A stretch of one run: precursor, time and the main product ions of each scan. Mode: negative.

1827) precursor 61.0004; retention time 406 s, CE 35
60.992|100

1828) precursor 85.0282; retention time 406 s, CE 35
60.061|6
85.028|100

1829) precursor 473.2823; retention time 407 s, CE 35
188.087|1
205.159|6
210.845|1
267.115|1
288.824|1
329.262|1
457.252|3
473.283|100

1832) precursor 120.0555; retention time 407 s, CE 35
52.022|2
61.987|5
65.013|3
65.997|2
73.891|2
73.903|2
73.908|3
73.911|2
79.029|3
103.919|4
104.997|2
120.056|100

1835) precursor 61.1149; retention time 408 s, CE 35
60.992|100

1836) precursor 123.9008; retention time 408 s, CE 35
61.987|5
63.010|1
82.040|3
123.901|100

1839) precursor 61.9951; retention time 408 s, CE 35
61.987|100
61.995|20

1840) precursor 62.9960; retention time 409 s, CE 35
62.996|100

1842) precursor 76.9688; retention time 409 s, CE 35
59.966|4
59.984|2
76.969|100

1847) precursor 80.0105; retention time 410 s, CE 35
54.303|76
59.163|78
59.842|73
61.969|100
64.684|68
67.366|91
67.409|69
71.181|72
75.152|80

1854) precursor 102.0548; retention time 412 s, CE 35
54.035|5
61.987|84
73.028|68
102.055|100

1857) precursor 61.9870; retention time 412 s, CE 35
61.987|100
61.995|20

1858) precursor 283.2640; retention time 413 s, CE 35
61.987|1
149.107|2
159.092|1
189.103|9
195.077|1
207.113|1
222.137|1
265.120|1
283.264|100

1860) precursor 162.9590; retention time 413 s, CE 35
56.995|100
59.013|3
61.987|11
65.013|2
82.040|7
89.042|2
89.055|3
91.018|2
95.060|2
101.023|5
120.055|3
121.051|24
122.967|42
135.044|2
136.051|6
140.977|27
147.044|6
162.960|10

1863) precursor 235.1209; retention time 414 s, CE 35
94.980|4
134.865|1
149.096|1
177.091|32
181.828|1
190.100|2
203.071|1
205.065|1
207.139|3
216.103|1
217.087|4
217.111|4
218.095|12
220.098|5
220.146|2
235.121|100

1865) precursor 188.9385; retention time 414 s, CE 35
52.078|3
56.995|100
59.984|15
61.987|3
62.051|2
102.055|3
106.040|5
119.836|2
127.075|4
147.067|8
148.961|3
158.905|3
159.092|3
162.067|4
162.960|4
171.066|5
173.108|3
188.939|99

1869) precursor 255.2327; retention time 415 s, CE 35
255.233|100

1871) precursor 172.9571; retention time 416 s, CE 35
65.013|3
67.029|2
76.969|2
90.970|11
91.029|4
94.979|1
105.044|1
106.040|2
119.024|2
132.056|7
134.022|2
134.972|2
146.035|2
146.071|2
154.947|100
155.092|1
155.946|2
172.957|39

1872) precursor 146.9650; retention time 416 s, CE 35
61.987|100
65.013|2
105.045|2
120.056|1

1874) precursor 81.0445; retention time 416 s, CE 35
53.931|1
64.018|5
65.013|18
81.045|100

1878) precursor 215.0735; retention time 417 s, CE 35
64.969|1
65.957|10
66.965|21
92.049|3
93.053|3
96.959|1
138.038|2
139.042|2
142.996|4
144.000|5
144.008|3
147.100|7
149.116|12
158.007|1
159.011|2
171.019|1
172.003|1
215.074|100

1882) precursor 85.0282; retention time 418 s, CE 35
65.886|6
68.955|8
85.028|100

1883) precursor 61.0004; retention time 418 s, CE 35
60.992|100

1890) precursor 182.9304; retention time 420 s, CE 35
65.014|55
75.084|45
76.990|90
78.041|43
80.916|86
121.065|99
122.893|76
134.946|46
139.112|66
142.962|67
143.048|73
156.056|100

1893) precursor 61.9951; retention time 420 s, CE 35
61.987|100
61.995|21

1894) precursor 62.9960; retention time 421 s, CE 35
60.992|1
62.996|100

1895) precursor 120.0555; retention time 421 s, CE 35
54.078|2
55.975|2
61.987|6
64.995|2
65.013|3
65.997|3
79.029|3
103.919|5
120.056|100

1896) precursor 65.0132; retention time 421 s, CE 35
54.031|1
65.013|100

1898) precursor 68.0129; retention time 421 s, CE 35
50.002|34
51.315|2
59.945|2
60.174|2
65.340|2
68.013|100

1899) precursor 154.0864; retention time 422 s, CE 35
53.603|4
56.363|4
64.671|4
70.178|4
92.401|4
104.927|5
115.324|4
117.495|4
129.441|4
134.383|5
137.034|4
154.087|100

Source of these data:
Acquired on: Q Exactive
Preparation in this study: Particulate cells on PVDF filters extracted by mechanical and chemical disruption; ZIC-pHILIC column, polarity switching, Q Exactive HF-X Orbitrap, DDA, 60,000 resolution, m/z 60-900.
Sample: dose: 90 nM; setting: Puget Sound seawater, 8 m depth, summer; latitude and longitude as deposited: 48.15 N, 123.01 W; material: marine particulate matter on filter; method: HILIC negative mode DDA; time: 12 hours; treatment: 13C7,15N-labelled homarine
Data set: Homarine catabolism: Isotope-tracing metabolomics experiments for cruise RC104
